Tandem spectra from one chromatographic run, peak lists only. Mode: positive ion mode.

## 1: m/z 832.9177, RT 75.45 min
mz: 816.040, int: 999
mz: 814.971, int: 493
mz: 787.024, int: 89
mz: 356.395, int: 96
mz: 184.173, int: 58

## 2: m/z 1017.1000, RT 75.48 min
mz: 1000.108, int: 999
mz: 999.140, int: 810
mz: 983.155, int: 51
mz: 982.159, int: 726
mz: 981.308, int: 80
mz: 964.201, int: 200
mz: 961.926, int: 66
mz: 961.138, int: 182
mz: 941.154, int: 81
mz: 938.075, int: 46
mz: 717.809, int: 119
mz: 603.678, int: 44
mz: 504.743, int: 41

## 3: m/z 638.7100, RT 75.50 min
mz: 620.781, int: 78
mz: 619.756, int: 71
mz: 358.393, int: 582
mz: 357.435, int: 999

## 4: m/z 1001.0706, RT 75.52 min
mz: 984.123, int: 240
mz: 983.124, int: 262
mz: 966.113, int: 999
mz: 965.442, int: 102
mz: 948.171, int: 130
mz: 927.144, int: 99

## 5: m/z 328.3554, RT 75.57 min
mz: 296.216, int: 379
mz: 286.256, int: 641
mz: 270.178, int: 336
mz: 255.259, int: 315
mz: 253.088, int: 999
mz: 251.075, int: 518
mz: 175.123, int: 521
mz: 117.113, int: 305

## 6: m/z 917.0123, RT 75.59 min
mz: 899.990, int: 999
mz: 898.913, int: 355
mz: 882.148, int: 96
mz: 881.547, int: 54

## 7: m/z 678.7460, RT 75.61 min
mz: 661.727, int: 61
mz: 660.896, int: 64
mz: 590.720, int: 40
mz: 356.427, int: 133
mz: 340.398, int: 54
mz: 338.409, int: 69
mz: 310.343, int: 104
mz: 300.342, int: 727
mz: 272.894, int: 40
mz: 272.273, int: 999

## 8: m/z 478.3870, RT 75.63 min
mz: 461.331, int: 356
mz: 460.311, int: 999
mz: 446.382, int: 55
mz: 444.321, int: 51
mz: 443.456, int: 66
mz: 423.194, int: 43
mz: 422.441, int: 61
mz: 420.468, int: 115
mz: 419.423, int: 80
mz: 408.485, int: 41
mz: 268.311, int: 48
mz: 123.101, int: 53

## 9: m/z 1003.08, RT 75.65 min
mz: 986.127, int: 597
mz: 985.207, int: 210
mz: 968.139, int: 999
mz: 967.407, int: 97
mz: 950.113, int: 154
mz: 929.268, int: 68

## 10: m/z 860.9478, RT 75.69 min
mz: 843.991, int: 999
mz: 843.174, int: 185
mz: 356.440, int: 66

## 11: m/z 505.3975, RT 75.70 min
mz: 496.958, int: 167
mz: 488.395, int: 362
mz: 487.441, int: 999
mz: 486.732, int: 76
mz: 469.426, int: 194
mz: 447.342, int: 90
mz: 445.696, int: 93
mz: 337.328, int: 86
mz: 251.219, int: 122
mz: 235.231, int: 69
mz: 165.173, int: 124
mz: 151.189, int: 113
mz: 137.044, int: 92
mz: 123.090, int: 109

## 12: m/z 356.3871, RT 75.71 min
mz: 339.406, int: 222
mz: 338.416, int: 999

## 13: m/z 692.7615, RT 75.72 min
mz: 692.763, int: 999
mz: 675.757, int: 21
mz: 674.753, int: 46
mz: 604.675, int: 12
mz: 520.580, int: 8
mz: 436.487, int: 7
mz: 381.428, int: 9
mz: 380.424, int: 44
mz: 356.388, int: 8
mz: 353.397, int: 8
mz: 352.393, int: 47
mz: 283.319, int: 8
mz: 282.315, int: 137
mz: 272.295, int: 7

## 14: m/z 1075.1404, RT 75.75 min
mz: 1058.155, int: 516
mz: 1057.126, int: 918
mz: 1040.178, int: 561
mz: 1039.375, int: 374
mz: 1028.051, int: 999
mz: 1022.207, int: 402
mz: 1018.985, int: 349
mz: 1012.277, int: 320
mz: 1010.226, int: 522
mz: 1004.205, int: 166
mz: 997.970, int: 713
mz: 992.106, int: 241
mz: 987.077, int: 235
mz: 949.199, int: 155

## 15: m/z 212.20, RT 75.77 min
mz: 195.202, int: 398
mz: 179.133, int: 51
mz: 169.165, int: 135
mz: 167.098, int: 71
mz: 155.105, int: 177
mz: 152.185, int: 420
mz: 124.158, int: 57
mz: 123.094, int: 161
mz: 100.067, int: 213
mz: 72.022, int: 999
mz: 57.936, int: 385

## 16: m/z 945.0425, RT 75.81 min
mz: 928.019, int: 999
mz: 927.200, int: 475
mz: 926.268, int: 135
mz: 910.106, int: 105

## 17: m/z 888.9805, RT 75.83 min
mz: 872.003, int: 999
mz: 871.125, int: 333
mz: 870.381, int: 51
mz: 854.045, int: 44
mz: 604.751, int: 50
mz: 589.632, int: 63

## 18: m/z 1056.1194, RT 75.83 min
mz: 1039.115, int: 999
mz: 968.089, int: 971
mz: 908.351, int: 719
mz: 908.251, int: 761
mz: 587.338, int: 823
mz: 584.301, int: 744
mz: 538.744, int: 908
mz: 511.157, int: 848
mz: 387.723, int: 780
mz: 321.278, int: 848
mz: 320.052, int: 777
mz: 291.885, int: 824
mz: 214.083, int: 712
mz: 206.172, int: 770

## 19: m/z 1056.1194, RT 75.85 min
mz: 1040.209, int: 535
mz: 1039.230, int: 999
mz: 1038.316, int: 57
mz: 1023.254, int: 79
mz: 1022.316, int: 509
mz: 1021.253, int: 142
mz: 1011.299, int: 51
mz: 1003.862, int: 94
mz: 1001.302, int: 49
mz: 999.107, int: 63
mz: 997.188, int: 57
mz: 805.733, int: 41
mz: 804.718, int: 63
mz: 803.295, int: 45

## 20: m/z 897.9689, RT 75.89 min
mz: 880.074, int: 999
mz: 842.112, int: 117
mz: 828.123, int: 118
mz: 800.012, int: 117
mz: 786.064, int: 106
mz: 772.025, int: 128
mz: 757.959, int: 120
mz: 743.988, int: 110
mz: 729.914, int: 125
mz: 715.997, int: 117
mz: 701.961, int: 103
mz: 687.810, int: 158
mz: 659.863, int: 115
mz: 645.688, int: 123

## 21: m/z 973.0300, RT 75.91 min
mz: 956.202, int: 999
mz: 955.099, int: 134
mz: 938.133, int: 99
mz: 650.807, int: 45

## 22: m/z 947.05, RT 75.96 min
mz: 930.065, int: 999
mz: 929.157, int: 400
mz: 928.035, int: 48
mz: 372.359, int: 65
mz: 356.376, int: 118

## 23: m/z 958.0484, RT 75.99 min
mz: 942.131, int: 999
mz: 941.136, int: 791
mz: 924.154, int: 217
mz: 923.229, int: 61
mz: 906.278, int: 42
mz: 659.832, int: 54
mz: 603.706, int: 52

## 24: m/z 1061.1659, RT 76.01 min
mz: 1061.161, int: 174
mz: 1044.132, int: 60
mz: 1043.187, int: 999
mz: 1026.102, int: 87
mz: 1025.086, int: 106
mz: 1006.041, int: 57

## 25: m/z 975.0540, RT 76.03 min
mz: 958.190, int: 999
mz: 957.166, int: 134
mz: 259.138, int: 44
mz: 201.110, int: 101

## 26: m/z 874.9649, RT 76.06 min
mz: 858.037, int: 999
mz: 857.075, int: 307
mz: 829.038, int: 47
mz: 590.692, int: 59
mz: 575.625, int: 92
mz: 356.437, int: 68

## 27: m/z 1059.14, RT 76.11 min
mz: 1042.143, int: 999
mz: 1041.201, int: 546
mz: 1024.233, int: 683
mz: 1023.200, int: 73
mz: 1006.181, int: 241
mz: 1003.134, int: 84
mz: 996.136, int: 58
mz: 984.091, int: 71
mz: 983.336, int: 59

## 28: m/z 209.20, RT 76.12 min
mz: 191.043, int: 960
mz: 167.071, int: 605
mz: 149.095, int: 999
mz: 139.162, int: 150

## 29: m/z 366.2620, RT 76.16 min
mz: 349.348, int: 209
mz: 348.385, int: 291
mz: 340.109, int: 453
mz: 331.346, int: 137
mz: 321.904, int: 75
mz: 311.225, int: 168
mz: 309.102, int: 999
mz: 308.358, int: 165
mz: 289.296, int: 53
mz: 268.329, int: 50
mz: 267.137, int: 47
mz: 234.275, int: 58
mz: 211.239, int: 43
mz: 151.093, int: 45

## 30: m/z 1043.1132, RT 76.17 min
mz: 1023.728, int: 376
mz: 969.071, int: 999
mz: 850.373, int: 403
mz: 646.582, int: 404
mz: 538.589, int: 815
mz: 489.998, int: 399
mz: 469.177, int: 378
mz: 452.530, int: 346
mz: 360.359, int: 341
mz: 290.061, int: 379
mz: 274.289, int: 346
mz: 243.175, int: 489
mz: 137.132, int: 413
mz: 111.117, int: 406

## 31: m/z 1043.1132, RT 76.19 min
mz: 1026.203, int: 285
mz: 1025.292, int: 181
mz: 1008.158, int: 999
mz: 990.199, int: 177
mz: 969.311, int: 66

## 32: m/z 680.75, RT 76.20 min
mz: 358.394, int: 491
mz: 357.391, int: 999
mz: 356.388, int: 478
mz: 339.381, int: 50

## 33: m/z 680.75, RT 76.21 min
mz: 358.375, int: 500
mz: 357.419, int: 999

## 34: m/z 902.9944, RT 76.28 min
mz: 886.065, int: 999
mz: 885.090, int: 346
mz: 646.830, int: 63
mz: 603.603, int: 150
mz: 591.771, int: 54
mz: 590.727, int: 128

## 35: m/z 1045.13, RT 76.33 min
mz: 1028.205, int: 999
mz: 1027.100, int: 111
mz: 1010.213, int: 777
mz: 1009.426, int: 40
mz: 992.185, int: 124
mz: 971.325, int: 82

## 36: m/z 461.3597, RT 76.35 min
mz: 443.324, int: 156
mz: 321.297, int: 275
mz: 307.257, int: 475
mz: 303.195, int: 756
mz: 289.197, int: 999
mz: 155.147, int: 588
mz: 149.040, int: 130
mz: 141.110, int: 768
mz: 139.965, int: 41
mz: 113.141, int: 92
mz: 99.105, int: 537
mz: 83.093, int: 103

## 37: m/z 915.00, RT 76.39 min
mz: 898.070, int: 999
mz: 897.206, int: 665
mz: 896.440, int: 72
mz: 880.025, int: 287
mz: 646.873, int: 53

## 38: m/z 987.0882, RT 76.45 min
mz: 987.084, int: 999
mz: 923.782, int: 55
mz: 857.461, int: 73
mz: 716.314, int: 66
mz: 587.905, int: 68
mz: 580.414, int: 71
mz: 498.182, int: 60
mz: 368.187, int: 62
mz: 196.821, int: 60
mz: 161.039, int: 57
mz: 144.831, int: 58
mz: 130.849, int: 72

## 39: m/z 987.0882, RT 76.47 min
mz: 970.232, int: 999
mz: 969.222, int: 634
mz: 968.244, int: 87
mz: 952.281, int: 118
mz: 951.310, int: 71
mz: 941.157, int: 46
mz: 929.548, int: 55
mz: 687.859, int: 70
mz: 659.774, int: 50
mz: 631.913, int: 69

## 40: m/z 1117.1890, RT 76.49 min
mz: 1100.248, int: 414
mz: 1099.344, int: 999
mz: 1082.395, int: 434
mz: 1081.435, int: 161
mz: 1066.318, int: 68
mz: 1064.224, int: 289
mz: 1059.258, int: 68
mz: 1054.385, int: 196
mz: 1052.313, int: 324
mz: 1046.408, int: 251
mz: 1034.173, int: 99
mz: 1029.420, int: 88
mz: 1010.218, int: 118
mz: 992.345, int: 69

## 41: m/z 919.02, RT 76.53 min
mz: 900.999, int: 496
mz: 900.004, int: 706
mz: 872.953, int: 999
mz: 858.926, int: 458
mz: 748.198, int: 396
mz: 646.725, int: 424
mz: 508.523, int: 376
mz: 356.386, int: 927
mz: 338.378, int: 810
mz: 307.704, int: 359
mz: 269.189, int: 427
mz: 223.135, int: 339
mz: 163.209, int: 370
mz: 90.052, int: 360

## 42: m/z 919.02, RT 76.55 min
mz: 919.023, int: 834
mz: 902.025, int: 999
mz: 901.016, int: 426
mz: 900.148, int: 146
mz: 873.126, int: 135
mz: 863.910, int: 73
mz: 859.162, int: 126
mz: 843.105, int: 57
mz: 680.847, int: 116
mz: 662.892, int: 64
mz: 638.821, int: 83
mz: 618.546, int: 127
mz: 590.755, int: 68
mz: 562.681, int: 154

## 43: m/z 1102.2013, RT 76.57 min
mz: 1047.958, int: 989
mz: 1020.219, int: 787
mz: 765.389, int: 785
mz: 700.362, int: 926
mz: 620.994, int: 728
mz: 592.342, int: 882
mz: 273.093, int: 847
mz: 270.035, int: 956
mz: 224.088, int: 751
mz: 177.039, int: 724
mz: 160.909, int: 645
mz: 95.085, int: 999

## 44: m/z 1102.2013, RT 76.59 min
mz: 1086.179, int: 44
mz: 1085.221, int: 999
mz: 1068.236, int: 94
mz: 1067.247, int: 85

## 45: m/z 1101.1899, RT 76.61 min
mz: 1084.189, int: 997
mz: 1083.195, int: 673
mz: 1066.213, int: 999
mz: 1048.200, int: 345
mz: 1046.040, int: 98
mz: 1045.365, int: 73
mz: 1025.235, int: 78
mz: 1006.355, int: 45
mz: 829.955, int: 52
mz: 801.817, int: 162
mz: 715.719, int: 56
mz: 689.715, int: 106
mz: 687.557, int: 82
mz: 663.895, int: 48

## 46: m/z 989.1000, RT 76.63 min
mz: 972.123, int: 999
mz: 971.189, int: 413
mz: 970.512, int: 100
mz: 856.577, int: 52
mz: 689.862, int: 92
mz: 633.656, int: 50
mz: 301.277, int: 40

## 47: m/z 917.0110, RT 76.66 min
mz: 900.089, int: 999
mz: 899.198, int: 298

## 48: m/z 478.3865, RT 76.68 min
mz: 461.444, int: 459
mz: 460.362, int: 999
mz: 451.982, int: 105
mz: 449.545, int: 41
mz: 447.463, int: 55
mz: 437.029, int: 46
mz: 435.865, int: 93
mz: 433.458, int: 96
mz: 418.459, int: 68
mz: 411.463, int: 48
mz: 404.707, int: 64
mz: 352.182, int: 44
mz: 168.140, int: 165

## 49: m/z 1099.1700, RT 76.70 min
mz: 1082.201, int: 999
mz: 1081.282, int: 633
mz: 1065.241, int: 78
mz: 1064.173, int: 734
mz: 1063.372, int: 210
mz: 1053.595, int: 42
mz: 1046.284, int: 156
mz: 1040.985, int: 87
mz: 830.898, int: 45
mz: 769.970, int: 58
mz: 731.851, int: 70
mz: 549.504, int: 42

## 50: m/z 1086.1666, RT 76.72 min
mz: 1070.288, int: 473
mz: 1069.255, int: 145
mz: 1052.262, int: 999
mz: 1034.350, int: 149

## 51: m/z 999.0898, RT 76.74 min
mz: 982.262, int: 756
mz: 981.135, int: 999
mz: 967.151, int: 78
mz: 964.185, int: 344
mz: 963.287, int: 153
mz: 957.145, int: 160
mz: 943.170, int: 178
mz: 941.083, int: 101
mz: 925.263, int: 68
mz: 915.107, int: 140
mz: 901.183, int: 296
mz: 873.057, int: 107
mz: 662.855, int: 76
mz: 620.773, int: 119

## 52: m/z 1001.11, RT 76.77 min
mz: 984.212, int: 926
mz: 983.338, int: 999
mz: 981.948, int: 76
mz: 966.201, int: 305
mz: 965.209, int: 152
mz: 945.209, int: 108
mz: 943.290, int: 57
mz: 940.879, int: 72
mz: 903.157, int: 115
mz: 875.028, int: 65
mz: 688.841, int: 57
mz: 661.292, int: 77
mz: 535.828, int: 53
mz: 300.367, int: 88

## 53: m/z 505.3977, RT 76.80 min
mz: 496.927, int: 287
mz: 496.310, int: 199
mz: 488.414, int: 435
mz: 487.468, int: 999
mz: 449.500, int: 177
mz: 445.881, int: 182
mz: 444.994, int: 231
mz: 428.480, int: 130
mz: 419.489, int: 131
mz: 393.422, int: 383
mz: 387.280, int: 162
mz: 379.444, int: 195
mz: 378.025, int: 152
mz: 283.060, int: 208

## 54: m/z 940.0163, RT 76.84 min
mz: 923.073, int: 94
mz: 922.138, int: 999
mz: 884.115, int: 125
mz: 870.134, int: 88
mz: 856.055, int: 97
mz: 842.119, int: 106
mz: 828.122, int: 62
mz: 785.945, int: 72
mz: 743.894, int: 84
mz: 687.733, int: 69
mz: 645.782, int: 67
mz: 589.855, int: 63
mz: 505.571, int: 67
mz: 435.454, int: 63

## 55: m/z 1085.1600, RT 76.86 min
mz: 1068.302, int: 342
mz: 1067.300, int: 158
mz: 1050.304, int: 999
mz: 1049.303, int: 68
mz: 1032.380, int: 178
mz: 1011.299, int: 67

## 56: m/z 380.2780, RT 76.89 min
mz: 363.151, int: 999
mz: 362.228, int: 997
mz: 353.041, int: 222
mz: 338.714, int: 319
mz: 337.752, int: 85
mz: 324.659, int: 71
mz: 320.131, int: 167
mz: 269.266, int: 74
mz: 253.158, int: 90
mz: 240.160, int: 100
mz: 226.209, int: 93
mz: 164.096, int: 92
mz: 153.116, int: 171
mz: 137.166, int: 166

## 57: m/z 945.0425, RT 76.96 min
mz: 928.169, int: 999
mz: 927.279, int: 228

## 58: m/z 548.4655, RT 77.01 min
mz: 525.766, int: 155
mz: 490.334, int: 999
mz: 285.867, int: 156
mz: 282.318, int: 194
mz: 218.103, int: 172
mz: 211.750, int: 173
mz: 183.903, int: 184
mz: 179.780, int: 161
mz: 162.981, int: 173
mz: 114.149, int: 144

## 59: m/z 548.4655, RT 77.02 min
mz: 531.322, int: 495
mz: 530.608, int: 999
mz: 517.033, int: 164
mz: 491.474, int: 203
mz: 490.391, int: 828
mz: 489.432, int: 90
mz: 488.366, int: 104
mz: 475.089, int: 242
mz: 473.845, int: 113
mz: 401.431, int: 110
mz: 379.392, int: 77
mz: 282.311, int: 152
mz: 253.107, int: 67
mz: 237.293, int: 114

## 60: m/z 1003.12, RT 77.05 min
mz: 1003.118, int: 999
mz: 986.272, int: 690
mz: 985.357, int: 636
mz: 968.327, int: 101
mz: 967.240, int: 58
mz: 962.133, int: 71
mz: 961.261, int: 80
mz: 943.648, int: 63
mz: 904.000, int: 53
mz: 874.072, int: 62
mz: 701.773, int: 70
mz: 689.987, int: 62
mz: 655.483, int: 54
mz: 245.288, int: 55

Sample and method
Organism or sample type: Homo sapiens
Acquired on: LTQ Orbitrap Velos
Material: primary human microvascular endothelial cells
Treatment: icMERS-CoV infection
Extract: MPLEx chloroform phase (lipids)
Method: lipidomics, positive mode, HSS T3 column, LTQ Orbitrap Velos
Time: 48 h
Data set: Primary human microvascular endothelial cells lipidome response to an icMERS (GNPS)
Tags: omics, lipidomics, MERS-CoV
